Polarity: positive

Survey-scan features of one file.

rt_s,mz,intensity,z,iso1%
258,325.045,2.3e1,-,-
260,111.020,3.1e1,-,-
260,112.016,1.8e1,-,-
260,186.956,3.1e1,-,-
260,111.022,2.8e1,-,-
260,611.167,2.3e1,-,-
260,159.965,1.0e1,-,-
261,142.989,3.0e0,-,-
261,126.958,4.1e0,-,-
262,112.019,1.3e1,-,-
262,567.182,6.9e0,-,-
262,105.038,3.7e1,-,-
262,593.138,2.0e1,-,-
262,111.982,1.7e1,-,-
263,449.133,9.1e0,-,-
264,665.080,1.4e1,-,-
264,102.093,1.0e1,-,-
264,145.933,1.1e1,-,-
265,1302.263,2.8e1,-,-
265,648.163,1.7e1,-,-
265,841.128,3.7e1,-,-
265,421.056,1.9e1,-,-
266,339.077,1.2e1,-,-
267,577.147,1.2e1,-,-
267,156.969,7.1e0,-,-
267,579.177,1.9e1,-,-
268,100.510,1.1e1,-,-
268,102.096,9.1e0,-,-
269,143.960,1.0e1,-,-
269,117.936,6.0e0,-,-
269,536.235,1.6e1,-,-
269,139.984,8.1e0,-,-
270,626.197,2.7e1,-,-
270,736.748,1.3e1,-,-
271,801.240,3.2e1,-,-
271,593.150,2.1e1,-,-
271,332.226,2.0e1,-,-
271,716.152,1.9e1,-,-
271,777.083,1.3e1,-,-
272,115.966,1.5e1,-,-
272,171.994,1.0e1,-,-
272,597.186,9.1e0,-,-
272,110.019,1.6e1,-,-
273,159.963,8.1e0,-,-
274,496.219,2.5e1,-,-
274,158.002,1.5e1,-,-
274,102.009,9.1e0,-,-
275,156.964,7.1e0,-,-
275,100.512,6.3e0,-,-
275,236.944,6.1e0,-,-
276,158.005,1.8e1,-,-
276,515.157,4.1e0,-,-
277,115.963,1.2e1,-,-
277,110.021,1.2e1,-,-
277,756.323,6.1e0,-,-
278,193.087,1.6e1,-,-
279,312.128,2.5e1,-,-
279,438.003,1.6e1,-,-
279,154.967,3.9e0,-,-
280,609.187,1.9e1,-,-
280,556.118,6.1e0,-,-
280,154.998,1.8e1,-,-
280,112.960,6.9e0,-,-
281,171.994,8.1e0,-,-
281,186.961,3.6e1,-,-
281,165.055,3.0e1,-,-
281,241.892,6.1e0,-,-
282,111.988,1.3e1,-,-
282,625.168,1.2e1,-,-
283,117.932,5.1e0,-,-
284,114.972,9.3e0,-,-
284,156.964,8.1e0,-,-
284,115.964,1.2e1,-,-
285,112.018,1.5e1,-,-
285,655.183,3.0e1,-,-
285,115.970,1.5e1,-,-
285,159.961,8.1e0,-,-
286,480.129,7.1e0,-,-
286,182.994,9.0e0,-,-
286,149.028,3.0e0,-,-
287,156.972,9.1e0,-,-
287,117.934,6.0e0,-,-
287,142.967,7.2e0,-,-
287,598.179,5.1e0,-,-
288,577.162,3.5e1,-,-
288,112.014,1.7e1,-,-
288,241.886,1.0e1,-,-
288,131.968,4.3e0,-,-
288,498.267,8.1e0,-,-
288,149.949,3.0e0,-,-
289,535.178,5.1e0,-,-
289,207.072,2.0e1,-,-
290,758.359,8.1e0,-,-
290,448.130,5.1e0,-,-
290,429.578,8.1e0,-,-
291,743.715,1.0e1,-,-
291,859.112,8.1e0,-,-
291,818.264,6.1e0,-,-
291,812.681,2.1e1,-,-
291,833.225,2.0e1,-,-
291,211.132,1.9e1,-,-
291,827.160,1.5e1,-,-
291,1542.420,1.0e1,-,-
292,1625.363,2.0e1,-,-
292,813.193,1.9e1,-,-
292,158.009,1.4e1,-,-
292,745.205,8.6e0,-,-
292,413.068,2.6e1,-,-
292,799.663,7.1e0,-,-
293,649.080,2.2e1,-,-
293,595.171,3.5e1,-,-
293,626.175,6.2e0,-,-
294,303.889,6.1e0,-,-
294,111.981,1.6e1,-,-
294,159.968,9.6e0,-,-
294,143.962,8.1e0,-,-
294,663.287,7.1e0,-,-
295,577.155,3.6e1,-,-
295,100.508,1.0e1,-,-
296,115.964,1.5e1,-,-
297,207.070,2.2e1,-,-
297,677.222,1.5e1,-,-
297,169.979,1.4e1,-,-
297,156.971,1.3e1,-,-
297,339.062,5.1e0,-,-
298,495.144,1.6e1,-,-
298,111.516,5.1e0,-,-
300,594.267,2.1e1,-,-
300,700.188,9.1e0,-,-
300,130.008,1.0e1,-,-
301,624.264,1.1e1,-,-
301,102.015,6.7e0,-,-
301,158.006,1.4e1,-,-
301,115.968,1.4e1,-,-
301,184.978,9.1e0,-,-
302,738.101,1.3e1,-,-
302,182.989,7.1e0,-,-
302,493.131,1.6e1,-,-
302,570.326,9.1e0,-,-
303,114.971,1.4e1,-,-
303,117.939,9.1e0,-,-
305,347.079,2.3e1,-,-
306,478.114,1.2e1,-,-
306,442.247,1.2e1,-,-
306,184.990,7.1e0,-,-
306,236.949,7.1e0,-,-
307,743.226,1.7e1,-,-
307,115.965,1.4e1,-,-
307,140.945,3.0e0,-,-
308,569.191,2.8e1,-,-
308,787.211,1.9e1,-,-
308,112.018,2.4e1,-,-
308,594.277,2.3e1,-,-
308,102.093,1.2e1,-,-
308,131.979,3.0e0,-,-
310,111.986,1.7e1,-,-
310,800.185,1.2e1,-,-
310,156.962,1.2e1,-,-
310,100.513,7.1e0,-,-
311,799.164,2.7e1,-,-
311,117.942,7.1e0,-,-
312,169.980,1.4e1,-,-
313,158.004,1.8e1,-,-
313,100.508,1.0e1,-,-
313,159.969,9.1e0,-,-
314,110.019,1.8e1,-,-
314,275.892,4.1e0,-,-
314,761.266,1.1e1,-,-
315,105.037,1.2e1,-,-
315,111.522,5.1e0,-,-
315,123.050,6.1e0,-,-
315,746.234,4.1e0,-,-
316,171.995,1.3e1,-,-
316,157.999,1.3e1,-,-
317,633.089,3.0e1,-,-
318,525.126,2.4e1,-,-
318,115.966,9.6e0,-,-
320,860.168,1.1e1,-,-
320,845.201,2.3e1,-,-
320,111.986,2.2e1,-,-
322,112.017,2.6e1,-,-
322,520.243,2.5e1,-,-
322,129.952,3.0e0,-,-
322,125.987,3.0e0,-,-
323,169.983,1.5e1,-,-
323,115.971,1.3e1,-,-
323,111.518,6.1e0,-,-
323,801.237,6.1e0,-,-
324,565.160,7.1e0,-,-
324,149.957,6.1e0,-,-
325,140.991,6.1e0,-,-
325,109.023,3.0e0,-,-
326,115.964,1.5e1,-,-
326,169.979,1.4e1,-,-
326,171.992,1.3e1,-,-
326,596.282,3.0e0,-,-
327,102.092,7.1e0,-,-
328,184.987,8.3e0,-,-
328,708.224,3.0e0,-,-
328,130.010,8.1e0,-,-
329,744.210,3.2e1,-,-
330,331.087,2.9e1,-,-
331,746.219,2.2e1,-,-
331,145.935,1.5e1,-,-
331,144.986,5.1e0,-,-
331,754.269,3.4e1,-,-
331,771.232,1.6e1,-,-
331,115.971,1.5e1,-,-
331,722.218,1.3e1,-,-
331,201.011,5.1e0,-,-
332,641.200,7.1e0,-,-
332,760.211,1.3e1,1,55
332,100.510,1.2e1,-,-
332,102.095,1.0e1,-,-
333,177.052,1.5e1,-,-
333,801.230,2.3e1,-,-
334,102.010,6.8e0,-,-
334,201.008,6.0e0,-,-
335,158.005,1.2e1,-,-
335,199.986,6.1e0,-,-
335,171.998,1.3e1,-,-
336,159.971,1.4e1,-,-
336,715.193,1.5e1,-,-
336,102.092,8.1e0,-,-
337,112.017,2.9e1,-,-
337,158.001,1.4e1,-,-
337,787.280,6.1e0,-,-
339,111.519,7.1e0,-,-
339,766.262,6.1e0,-,-
341,115.964,2.0e1,-,-
341,126.967,7.1e0,-,-
341,303.897,6.1e0,-,-
341,156.968,1.3e1,-,-
341,130.011,8.1e0,-,-
342,111.984,2.6e1,-,-
343,102.091,9.1e0,-,-
343,131.965,4.1e0,-,-
343,112.961,1.3e1,-,-
345,112.519,4.1e0,-,-
345,143.958,1.2e1,-,-
345,551.015,7.9e0,-,-
346,330.079,2.4e1,-,-
346,213.157,2.1e1,-,-
346,169.980,1.5e1,-,-
346,158.003,1.6e1,-,-
347,331.079,3.3e1,-,-
347,429.992,1.0e1,-,-
347,497.207,6.1e0,-,-
348,100.511,1.4e1,-,-
348,102.013,9.1e0,-,-
348,149.961,7.6e0,-,-
350,558.176,2.8e1,-,-
350,130.009,6.1e0,-,-
350,111.980,2.2e1,-,-
350,169.985,1.5e1,-,-
350,171.997,1.2e1,-,-
350,113.016,5.1e0,-,-
351,184.984,9.1e0,-,-
351,111.520,9.3e0,-,-
352,154.991,1.7e1,-,-
353,237.961,3.1e1,-,-
353,121.031,1.5e1,-,-
353,184.984,9.1e0,-,-
353,1551.307,4.1e0,-,-
354,233.989,1.9e1,-,-
354,171.150,1.0e1,-,-
354,831.241,1.0e1,-,-
355,158.005,1.3e1,-,-
355,112.960,1.2e1,-,-
356,115.963,1.0e1,-,-
356,137.991,7.8e0,-,-
358,1048.356,1.3e1,-,-
358,112.963,1.3e1,-,-
358,111.521,1.0e1,-,-
358,114.971,1.0e1,-,-
359,1478.521,6.1e0,-,-
361,112.954,7.1e0,-,-
361,1705.361,1.0e1,-,-
361,102.014,7.1e0,-,-
362,169.981,2.1e1,-,-
362,303.882,7.1e0,-,-
362,142.960,7.1e0,-,-
363,241.884,1.0e1,-,-
363,142.966,7.2e0,-,-
363,102.010,5.8e0,-,-
363,719.235,5.1e0,-,-
364,171.995,1.4e1,-,-
365,154.996,1.6e1,-,-
365,1463.985,6.1e0,-,-
365,493.156,4.1e0,-,-
366,393.082,1.0e1,-,-
367,331.082,1.6e1,-,-
367,690.209,2.6e1,-,-
367,112.517,3.0e0,-,-
368,145.930,1.3e1,-,-
368,143.960,1.2e1,-,-
368,100.509,1.3e1,-,-
368,139.987,1.1e1,-,-
368,126.962,5.5e0,-,-
369,112.019,2.1e1,-,-
369,154.989,1.8e1,-,-
369,115.967,1.1e1,-,-
369,114.968,1.2e1,-,-
370,241.888,1.1e1,-,-
371,111.979,1.5e1,-,-
372,241.885,1.3e1,-,-
373,557.170,2.4e1,-,-
374,557.177,2.1e1,-,-
374,182.984,1.3e1,-,-
374,139.987,1.4e1,-,-
375,131.969,7.1e0,-,-
375,115.078,7.1e0,-,-
376,111.983,2.0e1,-,-
376,117.961,9.1e0,-,-
376,200.999,8.1e0,-,-
376,124.963,4.1e0,-,-
377,111.988,2.3e1,-,-
377,158.008,1.9e1,-,-
377,101.014,4.1e0,-,-
379,112.016,3.2e1,-,-
380,161.131,7.4e0,-,-
380,185.986,5.1e0,-,-
381,100.512,1.3e1,-,-
381,111.519,1.0e1,-,-
381,110.019,2.8e1,-,-
381,159.969,1.8e1,-,-
381,102.087,4.1e0,-,-
382,158.001,1.8e1,-,-
382,478.161,1.1e1,-,-
382,126.958,9.1e0,-,-
382,165.993,5.4e0,-,-
382,110.022,2.2e1,-,-
382,779.218,1.0e1,-,-
383,802.221,2.0e1,-,-
383,149.953,7.7e0,-,-
383,115.968,1.9e1,-,-
384,873.186,3.6e1,-,-
384,145.932,1.5e1,-,-
384,112.962,1.2e1,-,-
384,185.984,4.1e0,-,-
385,184.989,1.3e1,-,-
385,113.017,8.1e0,-,-
385,548.308,6.1e0,-,-
386,556.150,7.7e0,-,-
387,102.029,5.1e0,-,-
387,729.212,1.8e1,-,-
388,419.108,2.6e1,-,-
388,139.012,4.1e0,-,-
389,182.980,1.8e1,-,-
389,101.053,2.0e0,-,-
389,102.096,7.1e0,-,-
389,137.991,4.1e0,-,-
390,100.511,1.7e1,-,-
390,613.257,2.0e0,-,-
390,116.973,4.1e0,-,-
391,171.997,1.9e1,-,-
391,115.967,1.5e1,-,-
391,112.521,4.1e0,-,-
391,140.959,5.5e0,-,-
392,176.981,6.1e0,-,-
392,762.227,3.0e0,-,-
393,158.006,2.2e1,-,-
394,142.959,4.5e0,-,-
394,149.022,3.0e0,-,-
394,113.029,3.0e0,-,-
395,151.945,3.0e0,-,-
395,156.971,1.3e1,-,-
396,115.963,1.4e1,-,-
396,145.929,1.1e1,-,-
396,303.896,6.1e0,-,-
396,315.230,1.4e1,-,-
396,110.517,5.1e0,-,-
396,803.276,4.1e0,-,-
397,131.972,7.1e0,-,-
397,275.891,4.1e0,-,-
397,101.073,2.0e0,-,-
397,154.997,1.9e1,-,-
397,100.013,7.0e0,-,-
397,202.958,4.1e0,-,-
397,101.512,4.1e0,-,-
398,112.521,5.1e0,-,-
399,143.961,1.0e1,-,-
399,102.013,8.2e0,-,-
399,463.314,3.0e0,-,-
400,126.967,7.1e0,-,-
401,156.963,1.0e1,-,-
401,258.887,8.4e0,-,-
402,114.972,1.0e1,-,-
402,149.956,7.1e0,-,-
402,159.121,4.1e0,-,-
402,1354.366,2.0e0,-,-
403,171.997,1.9e1,-,-
404,142.962,5.1e0,-,-
404,101.506,3.0e0,-,-
404,143.959,1.3e1,-,-
405,117.938,9.1e0,-,-
405,139.025,2.0e0,-,-
406,158.004,1.8e1,-,-
406,101.014,3.0e0,-,-
406,171.995,2.1e1,-,-
